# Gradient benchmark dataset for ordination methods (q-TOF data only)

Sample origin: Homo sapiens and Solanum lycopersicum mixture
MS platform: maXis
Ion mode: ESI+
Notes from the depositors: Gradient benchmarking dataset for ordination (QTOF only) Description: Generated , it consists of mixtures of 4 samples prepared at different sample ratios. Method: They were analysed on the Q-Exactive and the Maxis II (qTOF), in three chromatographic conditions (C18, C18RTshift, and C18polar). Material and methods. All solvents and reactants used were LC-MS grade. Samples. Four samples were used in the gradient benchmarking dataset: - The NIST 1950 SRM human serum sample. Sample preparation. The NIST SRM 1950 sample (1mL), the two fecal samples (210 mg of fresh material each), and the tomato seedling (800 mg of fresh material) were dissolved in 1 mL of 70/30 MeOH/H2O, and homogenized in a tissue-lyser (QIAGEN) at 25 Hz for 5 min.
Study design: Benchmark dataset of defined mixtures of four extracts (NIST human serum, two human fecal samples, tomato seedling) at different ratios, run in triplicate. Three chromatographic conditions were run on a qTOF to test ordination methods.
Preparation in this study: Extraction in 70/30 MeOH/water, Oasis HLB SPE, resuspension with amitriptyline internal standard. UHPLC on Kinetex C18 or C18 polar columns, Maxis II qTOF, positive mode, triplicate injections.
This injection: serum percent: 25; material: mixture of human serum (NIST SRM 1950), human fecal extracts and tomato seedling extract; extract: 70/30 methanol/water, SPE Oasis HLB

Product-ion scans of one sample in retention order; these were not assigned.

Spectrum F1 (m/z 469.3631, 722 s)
109.1016: 38
121.1049: 41
126.0188: 27
163.1551: 29
175.1098: 27
177.1337: 27
179.0677: 33
187.0368: 52
209.0790: 94
213.1624: 36
215.1658: 30
223.0938: 35
321.2737: 56
325.1801: 27
467.3389: 31
469.3646: 999

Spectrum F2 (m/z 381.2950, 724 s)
130.9993: 399
140.9891: 191
142.9995: 215
153.0207: 232
155.0136: 196
157.0158: 253
167.0351: 369
169.0135: 185
170.9964: 462
171.0324: 243
174.9905: 999
176.9853: 331
181.0522: 284
184.9858: 338
185.0124: 702
189.0068: 756
191.0003: 287
199.0007: 243
199.0265: 395
201.0219: 187
203.0230: 279
227.0590: 193

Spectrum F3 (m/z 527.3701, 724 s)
109.0981: 98
124.0803: 57
175.1157: 65
193.0894: 72
194.0944: 55
201.1308: 76
237.1100: 79
285.2630: 56
397.2269: 60
397.2733: 999
398.2762: 504
478.2589: 59
527.3729: 932

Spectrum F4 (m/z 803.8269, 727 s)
95.0840: 70
147.0759: 180
184.0740: 100
213.1607: 74
217.1365: 88
244.1289: 999
245.1334: 134
315.1714: 110
358.2816: 84
359.2563: 92
381.3055: 73
387.1904: 76
412.2990: 81
448.3677: 93
449.3264: 69
461.2736: 74
485.3647: 87
500.2767: 84
572.3246: 84
652.4290: 73
703.3972: 79
704.4053: 88

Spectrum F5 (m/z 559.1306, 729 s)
177.0898: 30
187.1464: 19
211.0984: 19
223.0634: 58
224.0706: 20
225.0572: 57
226.0437: 51
227.0396: 56
281.0506: 34
285.0105: 28
286.0103: 22
287.0012: 26
299.0632: 25
300.0608: 30
301.0642: 56
355.0676: 43
357.0677: 81
358.0653: 25
373.0727: 19
557.3727: 22
557.4684: 19
559.1325: 999

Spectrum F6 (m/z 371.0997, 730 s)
149.0416: 102
151.0235: 46
167.0583: 52
169.0361: 61
209.0805: 75
225.0439: 62
250.9709: 86
265.0157: 117
267.0004: 314
267.9998: 128
268.9790: 397
269.9763: 101
281.0492: 111
283.0260: 160
283.0440: 134
285.0091: 999
286.0095: 185
287.0112: 237
299.0615: 324
300.0633: 118
301.0602: 69
303.0166: 58

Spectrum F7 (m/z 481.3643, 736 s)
97.1033: 38
145.9875: 41
192.0245: 39
225.0851: 71
277.1220: 39
421.2491: 55
481.3668: 999

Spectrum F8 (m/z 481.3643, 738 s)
96.0582: 15
115.0785: 16
119.0873: 16
156.0808: 15
197.0788: 25
213.0399: 20
244.8812: 23
339.1863: 15
479.2695: 18
479.3548: 25
481.3631: 999

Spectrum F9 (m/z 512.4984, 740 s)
89.0204: 38
102.0931: 43
107.0861: 40
123.0470: 43
150.1003: 38
151.0719: 45
177.1261: 50
197.1714: 41
205.1983: 37
223.0986: 45
256.2637: 867
257.2661: 78
274.2712: 72
283.2609: 999
284.2659: 116
284.2943: 83
285.2753: 51
297.0179: 45
370.3513: 42
512.4996: 338

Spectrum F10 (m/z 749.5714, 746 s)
102.0686: 57
135.1146: 68
148.9999: 87
161.1305: 145
175.1488: 63
181.1172: 70
184.0748: 65
193.1293: 58
215.1755: 110
221.1528: 61
235.1669: 79
261.1810: 85
275.2044: 63
327.2669: 88
339.2665: 112
343.2662: 54
356.2742: 62
357.2794: 999
358.2834: 273
359.2791: 57
747.4766: 58
747.5214: 64

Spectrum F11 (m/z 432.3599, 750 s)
150.0695: 200
151.0746: 999
152.0797: 121
164.0794: 41
177.0916: 52
189.0903: 56
191.1065: 260
192.1101: 67
205.1208: 36
414.3483: 401
415.3496: 104

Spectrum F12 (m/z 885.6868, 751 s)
454.3409: 999
455.3453: 311
456.3473: 68
885.6923: 136

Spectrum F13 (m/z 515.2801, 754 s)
189.1679: 73
195.0637: 83
206.1206: 88
228.2292: 333
229.2262: 69
256.2646: 999
257.2677: 283
257.9153: 64
267.9975: 79
274.2708: 67
283.2616: 816
284.2661: 391
288.0403: 62
311.2938: 106
330.3136: 165
331.3103: 87
388.3222: 170
390.3342: 192
453.2097: 77
466.2563: 69
512.4990: 605
513.5004: 162

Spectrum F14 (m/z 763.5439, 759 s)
125.0878: 46
145.1032: 57
147.1187: 59
161.1308: 46
175.1148: 46
184.0733: 870
185.0764: 52
215.1817: 121
225.1616: 49
261.1826: 44
309.2541: 542
310.2605: 55
321.2412: 57
337.2491: 181
338.2604: 98
355.2622: 999
356.2679: 336
357.2771: 151
358.2737: 51
373.2740: 655
374.2751: 194
391.2874: 138

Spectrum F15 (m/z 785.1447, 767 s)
124.9999: 33
184.0733: 999
185.0746: 57
464.2781: 35
524.5012: 53
785.1442: 120

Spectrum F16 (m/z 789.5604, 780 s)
184.0744: 240
185.0758: 22
193.0782: 9
311.1479: 8
327.1723: 10
357.1595: 10
397.2706: 45
398.2726: 26
399.2880: 8
415.2760: 60
416.2903: 18
441.2095: 9
771.5468: 55
772.5389: 16
773.5568: 10
786.5923: 9
787.5784: 32
789.5625: 999

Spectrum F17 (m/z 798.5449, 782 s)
184.0721: 89
252.2700: 35
253.0975: 45
294.2769: 60
306.2884: 34
312.2872: 143
313.2938: 33
367.3174: 40
520.5043: 58
521.5228: 43
538.5192: 999
539.5233: 369
540.5330: 90
778.4194: 70
796.4681: 40

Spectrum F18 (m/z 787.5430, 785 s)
184.0734: 999
185.0750: 70
787.5457: 320

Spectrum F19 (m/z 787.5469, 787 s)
184.0732: 571
185.0773: 32
395.2528: 83
396.2573: 28
787.5478: 999

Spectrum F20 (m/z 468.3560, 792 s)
155.0121: 18
160.0757: 143
181.0862: 45
186.0654: 240
187.0669: 29
193.0860: 19
204.0729: 16
205.0688: 17
229.0714: 17
271.0439: 17
277.1771: 17
305.2794: 135
306.2793: 39
323.1649: 23
341.0676: 17
353.1867: 19
413.7958: 18
468.3560: 999

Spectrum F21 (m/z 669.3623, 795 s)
286.0272: 223
287.0310: 62
288.0215: 66
306.2784: 999
307.2842: 130
318.0527: 144
320.0499: 79
346.0888: 95
347.0858: 43
364.0904: 55
366.0952: 36
496.4661: 66
669.3691: 61

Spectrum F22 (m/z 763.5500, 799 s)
121.0997: 68
157.1037: 51
165.0857: 87
184.0728: 999
185.0741: 169
215.1763: 73
245.1516: 52
275.1917: 62
309.2601: 314
310.2643: 117
319.2496: 78
321.2592: 56
337.2525: 263
338.2551: 109
355.2612: 980
356.2628: 235
357.2773: 69
373.2758: 160
468.3586: 69
480.2773: 56
727.5258: 67
728.5439: 85

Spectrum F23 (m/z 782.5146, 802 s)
181.0828: 35
184.0396: 51
184.0733: 999
210.2239: 88
211.2362: 37
222.8041: 33
256.2569: 34
266.2836: 131
267.2963: 36
286.0707: 56
308.2050: 39
341.1518: 37
355.2620: 38
357.2820: 82
373.2737: 43
391.2807: 45
452.2367: 144
453.2333: 42
464.2865: 72
480.2707: 40
502.2609: 35
508.3049: 39

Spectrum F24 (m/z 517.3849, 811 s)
151.0711: 40
166.1560: 42
197.0380: 79
223.0928: 46
239.0888: 46
253.1043: 46
265.1769: 44
291.0799: 150
347.1390: 285
348.1444: 45
403.2019: 76
404.2118: 125
459.2597: 42
460.2627: 89
517.3859: 999

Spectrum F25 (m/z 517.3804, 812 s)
177.1659: 47
191.1017: 65
203.1218: 49
206.1354: 48
219.1380: 56
265.1417: 49
265.1818: 91
291.0789: 156
347.1415: 182
403.2040: 174
517.3859: 999

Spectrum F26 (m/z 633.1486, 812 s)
142.9406: 43
164.9242: 44
223.0629: 43
224.0640: 47
225.0378: 61
227.0379: 55
285.0096: 45
300.0690: 48
301.0580: 87
327.1688: 43
341.0244: 43
343.0082: 56
355.0692: 59
356.0677: 108
357.0822: 70
358.0732: 104
359.0322: 51
362.0234: 46
369.3537: 55
630.4861: 73
631.4735: 72
633.1490: 999

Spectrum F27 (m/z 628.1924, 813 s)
167.0582: 66
223.0633: 643
224.0669: 160
225.0441: 293
239.0974: 60
266.9993: 122
281.0533: 115
285.0099: 671
286.0139: 134
299.0631: 450
300.0601: 170
341.0143: 119
355.0685: 999
356.0722: 479
357.0703: 163
359.0296: 310
360.0341: 72
371.0947: 211
372.1021: 79
429.0891: 85
430.0888: 62
625.0339: 121

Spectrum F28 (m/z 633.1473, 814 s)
223.0641: 61
224.0677: 58
225.0431: 57
226.0482: 29
227.0451: 35
285.0136: 44
286.0177: 30
287.0067: 54
299.0591: 44
300.0644: 41
301.0603: 70
355.0680: 83
356.0690: 77
357.0685: 130
358.0702: 46
359.0286: 23
359.0707: 23
360.0322: 22
361.0294: 39
630.4684: 28
631.4806: 23
633.1506: 999

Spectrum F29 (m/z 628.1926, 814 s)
149.0450: 80
167.0566: 94
207.0307: 73
223.0638: 601
224.0652: 97
225.0432: 344
266.9987: 132
281.0496: 174
285.0087: 562
286.0114: 107
297.0813: 64
299.0618: 500
300.0638: 164
301.0609: 79
355.0696: 999
356.0708: 363
357.0684: 156
359.0281: 231
360.0284: 120
371.0995: 154
373.0834: 84
429.0880: 90

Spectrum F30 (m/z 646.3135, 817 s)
95.0873: 92
115.9629: 521
117.9584: 364
133.9739: 273
156.9911: 371
158.9826: 149
195.9212: 468
197.9152: 260
213.9313: 812
215.9276: 190
231.9419: 999
233.9386: 221
236.9486: 584
238.9451: 105
254.9585: 314
397.2377: 168
423.2488: 195
425.2663: 218
453.2887: 128
454.2878: 109
472.3109: 85
644.4553: 86

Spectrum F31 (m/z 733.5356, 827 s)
108.0862: 54
140.0660: 41
183.1404: 42
184.0742: 146
203.1205: 47
264.2646: 58
279.1540: 45
309.2571: 54
337.2475: 41
339.2677: 49
355.2627: 97
356.2678: 48
414.3043: 58
430.2968: 51
431.2969: 59
608.4275: 44
731.4856: 52
733.5466: 999

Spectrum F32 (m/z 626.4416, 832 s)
415.9759: 36
478.9879: 54
541.0066: 118
542.0090: 69
559.0159: 48
608.4314: 115
609.4315: 35
622.0309: 54
623.0300: 999
624.0338: 355

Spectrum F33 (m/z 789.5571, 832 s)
184.0733: 999
185.0777: 148
357.2781: 32
397.2718: 45
415.2830: 59
789.5620: 749

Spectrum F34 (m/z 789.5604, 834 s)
184.0740: 222
185.0762: 20
340.2761: 8
357.2867: 12
358.2763: 15
359.2901: 9
397.2706: 48
398.2770: 12
399.2737: 7
415.2790: 51
416.2827: 8
433.2896: 9
787.5765: 8
789.5632: 999

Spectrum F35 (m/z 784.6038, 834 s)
184.0382: 31
184.0731: 999
185.0731: 74
339.2687: 74
357.2073: 38
357.2785: 793
358.2825: 205
375.2804: 36
713.5485: 45

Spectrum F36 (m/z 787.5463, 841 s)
184.0733: 999
185.0758: 40
357.2776: 74
413.2623: 53
415.2734: 32
787.5481: 366

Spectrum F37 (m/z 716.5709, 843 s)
124.1136: 36
142.9350: 60
175.1393: 38
184.0725: 52
195.0004: 48
211.2074: 36
252.2728: 107
264.2683: 999
265.2684: 106
282.2788: 84
283.2805: 43
306.2827: 56
389.2444: 45
410.2050: 39
429.3536: 39
506.4889: 59
518.4926: 73
519.5002: 43
520.5127: 37
536.5044: 60
537.5043: 55
669.4000: 46

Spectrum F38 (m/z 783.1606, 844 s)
125.0048: 35
184.0733: 999
185.0764: 32
299.0628: 30
355.0674: 47
357.2829: 118
464.2757: 50
465.3091: 39
502.2629: 40
783.1707: 343

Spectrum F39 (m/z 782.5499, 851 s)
133.1027: 36
135.1206: 30
184.0724: 999
215.1835: 36
283.2528: 31
316.1573: 34
321.2570: 46
323.1527: 32
339.2676: 56
354.1728: 31
464.2834: 300
465.2834: 107
466.2814: 38
485.3578: 41

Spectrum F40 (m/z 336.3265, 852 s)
93.0712: 200
95.0864: 226
107.0834: 112
109.0977: 155
111.0846: 80
126.0882: 62
128.1110: 73
135.1156: 129
139.1111: 109
149.1340: 172
165.1599: 72
177.1630: 105
195.1728: 66
198.2180: 66
205.1881: 61
218.8650: 64
247.2467: 67
296.3351: 78
303.2993: 66
321.3149: 131
334.3132: 60
336.3264: 999

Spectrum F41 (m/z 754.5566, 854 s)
107.0804: 55
184.0741: 168
193.0824: 75
239.1396: 81
295.1164: 60
311.0811: 54
447.2867: 67
454.2935: 55
736.5577: 110
751.5406: 70
752.5144: 69
752.5707: 99
754.5623: 999

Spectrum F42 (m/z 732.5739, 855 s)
158.0795: 102
159.1166: 53
161.1336: 76
163.1491: 47
175.1488: 71
201.1616: 101
203.1420: 59
211.1451: 91
215.1776: 145
217.1611: 60
225.1651: 49
229.1561: 143
229.2001: 88
278.1734: 52
297.2546: 45
321.2578: 260
332.2246: 50
339.2676: 440
340.2698: 80
414.2994: 999
415.3030: 350
416.3067: 62

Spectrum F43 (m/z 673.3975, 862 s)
119.0852: 35
164.1504: 37
184.0354: 39
184.0732: 304
195.0040: 68
288.0450: 54
306.2761: 30
308.2473: 35
308.2948: 999
309.2973: 205
316.0750: 31
334.0854: 66
335.0843: 31
357.2794: 41
641.3656: 102
642.3694: 47

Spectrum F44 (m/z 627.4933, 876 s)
145.0625: 210
163.0775: 107
237.2201: 655
238.2254: 196
266.2481: 142
267.2552: 97
294.2458: 119
295.2515: 71
311.3024: 83
311.9484: 76
312.2570: 105
340.3575: 196
357.2272: 83
399.2768: 85
400.2854: 95
415.9716: 81
479.0023: 74
480.0072: 97
542.0114: 72
624.0351: 999
625.0300: 239
625.5038: 98

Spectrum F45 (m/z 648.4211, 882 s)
109.0637: 45
257.2420: 39
264.2690: 55
291.2306: 37
357.2772: 48
394.1167: 40
396.2163: 135
397.1989: 40
410.2329: 57
645.4507: 40
646.4869: 58
648.4225: 999

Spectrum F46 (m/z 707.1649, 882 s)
95.0874: 37
149.0472: 34
223.0632: 67
225.0428: 41
285.0106: 54
287.0023: 41
299.0590: 51
300.0650: 46
301.0566: 42
302.0559: 32
355.0689: 109
356.0681: 79
357.0670: 143
358.0642: 39
359.0297: 69
361.0279: 45
551.3277: 46
607.4116: 40
648.4260: 93
649.4286: 36
650.4116: 31
707.1706: 999

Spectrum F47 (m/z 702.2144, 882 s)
149.0464: 82
167.0564: 85
223.0632: 352
224.0667: 155
225.0431: 286
267.0013: 97
281.0508: 141
285.0101: 326
286.0107: 85
297.0856: 101
299.0602: 461
300.0661: 100
341.0179: 101
355.0706: 999
356.0698: 278
357.0673: 170
359.0280: 465
360.0298: 133
371.1010: 204
373.0849: 83
429.0884: 173
430.0923: 88

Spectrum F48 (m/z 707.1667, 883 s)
223.0636: 78
224.0655: 35
225.0562: 51
226.0390: 25
285.0129: 26
286.0117: 41
287.0085: 52
297.0803: 21
299.0624: 88
300.0632: 49
301.0613: 57
355.0696: 87
356.0706: 98
357.0682: 113
358.0649: 36
359.0262: 53
359.0685: 28
360.0308: 32
361.0280: 65
373.0993: 24
431.0836: 42
707.1693: 999

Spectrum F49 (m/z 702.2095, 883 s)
149.0453: 86
167.0556: 87
223.0638: 517
224.0660: 106
225.0424: 263
281.0518: 119
285.0112: 332
286.0127: 97
297.0847: 88
299.0610: 522
300.0598: 120
301.0570: 96
341.0164: 150
355.0705: 999
356.0691: 312
357.0680: 146
359.0287: 484
360.0298: 92
361.0251: 99
371.0986: 217
429.0870: 163
430.0869: 93

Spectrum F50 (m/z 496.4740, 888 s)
101.0602: 37
165.0514: 37
182.0893: 50
195.0963: 73
224.2354: 235
236.2373: 999
237.2392: 181
239.0891: 37
254.2462: 128
264.2691: 49
282.0979: 40
293.1415: 54
307.1512: 47

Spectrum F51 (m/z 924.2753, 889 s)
167.0558: 96
223.0626: 265
224.0625: 95
281.0485: 195
285.0080: 226
297.0808: 104
299.0652: 268
300.0623: 163
355.0679: 999
356.0694: 232
357.0685: 267
359.0307: 511
360.0287: 93
371.1018: 387
372.1021: 219
373.1003: 111
415.0333: 100
429.0887: 345
430.0883: 144
431.0936: 100
445.1223: 123
922.0161: 166

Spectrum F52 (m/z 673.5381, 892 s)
135.0794: 47
145.1010: 69
149.1305: 49
163.1493: 47
184.0750: 49
199.1512: 41
201.1630: 49
215.1425: 37
215.1803: 50
225.1615: 37
227.1440: 82
245.1545: 242
309.2575: 415
310.2587: 134
319.2392: 73
337.2504: 393
338.2547: 121
355.2627: 999
356.2672: 245
357.2750: 97
358.2813: 37
373.2740: 37

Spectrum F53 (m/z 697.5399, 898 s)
144.0795: 50
179.1052: 40
193.0832: 58
209.0815: 40
235.1703: 53
261.1544: 54
294.2855: 40
311.2912: 43
321.2385: 86
323.1467: 42
323.2514: 435
324.2540: 64
331.1206: 38
397.2721: 265
398.2723: 107
409.3133: 38
523.5225: 60
571.4630: 54
679.4273: 46
679.5107: 60
695.5216: 562
697.5392: 999

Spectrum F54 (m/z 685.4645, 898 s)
107.0845: 150
123.0400: 181
149.1352: 193
163.1499: 277
165.1802: 150
185.8892: 162
195.0086: 316
224.0705: 209
263.2391: 234
286.2105: 150
312.2691: 154
321.2435: 168
355.2629: 168
371.2228: 154
403.2819: 238
411.2629: 181
413.2411: 269
519.2661: 166
573.4863: 398
655.4698: 999
656.4707: 176
682.5424: 156

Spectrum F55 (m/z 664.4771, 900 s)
128.0342: 249
264.2682: 158
334.2376: 168
383.1450: 115
403.2540: 103
421.2669: 487
422.2661: 177
435.2780: 89
439.2066: 422
440.2004: 122
474.4648: 142
495.2664: 999
496.2715: 326
497.2751: 101
551.3267: 487
552.3264: 155
576.4578: 737
577.4637: 149
607.3839: 231
608.3942: 168
645.4763: 175
646.5098: 119

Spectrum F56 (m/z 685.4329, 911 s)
403.2834: 13
685.4336: 999

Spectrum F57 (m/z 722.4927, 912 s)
439.2074: 54
495.2627: 419
496.2654: 81
551.3287: 500
552.3318: 163
607.3874: 328
608.3860: 116
663.4529: 191
664.4554: 66
685.4357: 999

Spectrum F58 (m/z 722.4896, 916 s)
439.2025: 136
495.2653: 655
496.2686: 212
497.2742: 30
551.3276: 616
552.3299: 221
553.3362: 41
607.3904: 491
608.3931: 190
663.4542: 205
664.4599: 98
665.4588: 33
685.4349: 999

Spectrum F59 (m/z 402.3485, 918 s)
109.0614: 65
136.0522: 288
137.0597: 999
138.0663: 434
147.1143: 104
149.0604: 57
150.0702: 121
151.0783: 63
163.0765: 98
177.0910: 955
178.0942: 170
191.1437: 189
192.1138: 60
262.0509: 175
263.0555: 86
264.0436: 128
271.1071: 78
278.0848: 157
291.0807: 83
342.0157: 92
352.6785: 74
402.3504: 368

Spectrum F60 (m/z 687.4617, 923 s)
685.4340: 999

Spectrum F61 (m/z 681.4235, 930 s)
383.1414: 62
439.2026: 275
481.2109: 144
495.2646: 999
496.2656: 269
497.2703: 73
513.2405: 265
514.2453: 84
535.2974: 79
537.2755: 208
551.3278: 886
552.3286: 240
569.2999: 220
570.2986: 83
591.3686: 64
593.3365: 87
607.3896: 424
608.3925: 193
621.4276: 58
625.3628: 101
663.4540: 182
664.4571: 77

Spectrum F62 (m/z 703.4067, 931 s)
94.0264: 45
184.0716: 53
228.1516: 98
483.2325: 132
495.2651: 42
497.2794: 154
575.4974: 46
631.3186: 76
645.3608: 211
646.3752: 54
647.3555: 56
648.3502: 45
669.3796: 45
671.2676: 41
671.3818: 999
672.3845: 372
673.3928: 101
685.4152: 53
686.4009: 38
689.3867: 76
701.4282: 84
703.4080: 723

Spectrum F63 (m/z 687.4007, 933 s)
685.4348: 999
